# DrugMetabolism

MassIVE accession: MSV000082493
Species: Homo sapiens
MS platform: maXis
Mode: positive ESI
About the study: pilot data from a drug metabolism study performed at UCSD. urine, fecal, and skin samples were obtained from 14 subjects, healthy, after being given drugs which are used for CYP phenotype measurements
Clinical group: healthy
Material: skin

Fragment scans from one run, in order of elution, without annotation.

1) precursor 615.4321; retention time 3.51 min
# medium [5-25%]
75.038 / 116.076 / 117.084 / 173.115 / 175.134 / 191.129 / 221.143 / 231.158 / 261.113 / 289.205 / 309.995 / 323.144 / 331.116 / 337.107 / 365.254 / 366.256 / 379.163 / 427.192 / 430.734 / 468.133 / 612.285 / 612.341
# strong [25-100%]
115.072 / 133.082 / 249.169 / 307.209 / 613.329 / 615.432

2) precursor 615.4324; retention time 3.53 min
# medium [5-25%]
99.033 / 151.109 / 166.102 / 174.120 / 247.154 / 250.178 / 289.233 / 307.146 / 309.212 / 337.107 / 347.239 / 351.216 / 365.136 / 365.254 / 375.175 / 423.304
# strong [25-100%]
115.072 / 117.089 / 133.083 / 173.115 / 175.128 / 191.127 / 231.158 / 249.168 / 307.210 / 613.315 / 613.359 / 615.435

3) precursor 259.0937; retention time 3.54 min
# strong [25-100%]
259.094

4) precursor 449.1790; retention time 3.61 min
# weak [0-5%]
99.041 / 123.040 / 125.093 / 149.136 / 171.098 / 173.128 / 191.102 / 193.135 / 195.091 / 198.089 / 205.083 / 227.127 / 249.112 / 271.202 / 307.154 / 308.160 / 335.141 / 411.222 / 411.248 / 430.252 / 433.238 / 447.179
# medium [5-25%]
133.061 / 241.136 / 429.248 / 447.236 / 447.274
# strong [25-100%]
449.178

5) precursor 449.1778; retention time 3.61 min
# weak [0-5%]
125.092 / 141.124 / 143.102 / 185.112 / 193.115 / 239.128 / 241.144 / 245.135 / 259.153 / 260.160 / 279.129 / 297.041 / 334.084 / 351.219 / 365.173 / 371.663 / 399.248 / 411.288 / 412.241 / 430.253
# medium [5-25%]
133.062 / 227.125 / 333.099 / 411.241 / 429.246 / 447.236 / 447.272
# strong [25-100%]
449.177

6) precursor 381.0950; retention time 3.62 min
# weak [0-5%]
81.067 / 116.059 / 132.950 / 133.098 / 135.072 / 137.012 / 146.094 / 149.054 / 149.096 / 155.104 / 163.110 / 173.086 / 197.081 / 207.134 / 217.164 / 223.081 / 273.183 / 363.218 / 379.153
# medium [5-25%]
125.094 / 193.159 / 234.083 / 260.112 / 363.266 / 379.249
# strong [25-100%]
233.076 / 379.210 / 381.097

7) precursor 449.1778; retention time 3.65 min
# weak [0-5%]
125.094 / 133.063 / 150.059 / 191.072 / 191.107 / 227.120 / 229.061 / 237.070 / 241.154 / 249.148 / 261.109 / 267.178 / 281.102 / 327.138 / 333.090 / 341.100 / 351.222 / 393.094 / 411.240 / 429.241 / 433.264
# medium [5-25%]
89.055 / 149.023 / 193.085 / 447.232 / 447.272
# strong [25-100%]
149.058 / 449.181

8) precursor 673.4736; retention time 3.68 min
# medium [5-25%]
75.039 / 117.089 / 175.130 / 179.109 / 233.177 / 251.185 / 293.214 / 345.164 / 353.106 / 365.251 / 366.260 / 409.214 / 423.290 / 473.267 / 481.336 / 539.385 / 540.384 / 639.340 / 671.298
# strong [25-100%]
115.069 / 133.083 / 173.115 / 191.129 / 227.129 / 231.161 / 249.170 / 307.208 / 673.470

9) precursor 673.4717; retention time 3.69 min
# medium [5-25%]
99.077 / 193.142 / 231.162 / 232.167 / 233.179 / 273.188 / 307.168 / 308.218 / 338.206 / 353.103 / 423.285 / 424.303 / 433.222 / 540.376 / 670.342 / 670.398 / 671.354
# strong [25-100%]
75.039 / 115.072 / 117.087 / 133.085 / 173.113 / 175.130 / 191.126 / 249.167 / 307.210 / 365.253 / 673.473

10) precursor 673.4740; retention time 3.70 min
# medium [5-25%]
75.038 / 99.076 / 157.099 / 227.126 / 250.174 / 363.170 / 412.283 / 416.254 / 423.301 / 424.317 / 447.255 / 461.304 / 610.247 / 611.208
# strong [25-100%]
115.072 / 117.087 / 133.085 / 173.115 / 175.129 / 191.128 / 231.159 / 249.169 / 307.213 / 365.261 / 670.272 / 671.271 / 671.357 / 673.471

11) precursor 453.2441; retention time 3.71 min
# medium [5-25%]
81.025 / 94.070 / 104.103 / 137.097 / 139.075 / 155.087 / 183.099 / 193.119 / 249.147 / 255.090 / 276.114 / 287.012 / 294.116 / 309.117 / 309.234 / 334.108 / 393.174 / 407.176 / 418.270 / 434.179 / 434.284 / 435.305 / 437.254 / 446.249 / 450.302 / 451.194
# strong [25-100%]
451.256 / 453.244

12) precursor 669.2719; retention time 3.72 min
# weak [0-5%]
117.086 / 133.087 / 170.102 / 173.114 / 191.129 / 228.151 / 315.213 / 337.105 / 347.189 / 353.192 / 353.231 / 354.106 / 369.168 / 429.181 / 452.246 / 489.212 / 611.263 / 666.356 / 666.406 / 666.458
# medium [5-25%]
227.140 / 353.101 / 549.229 / 610.253 / 667.331 / 667.375
# strong [25-100%]
609.253 / 669.273
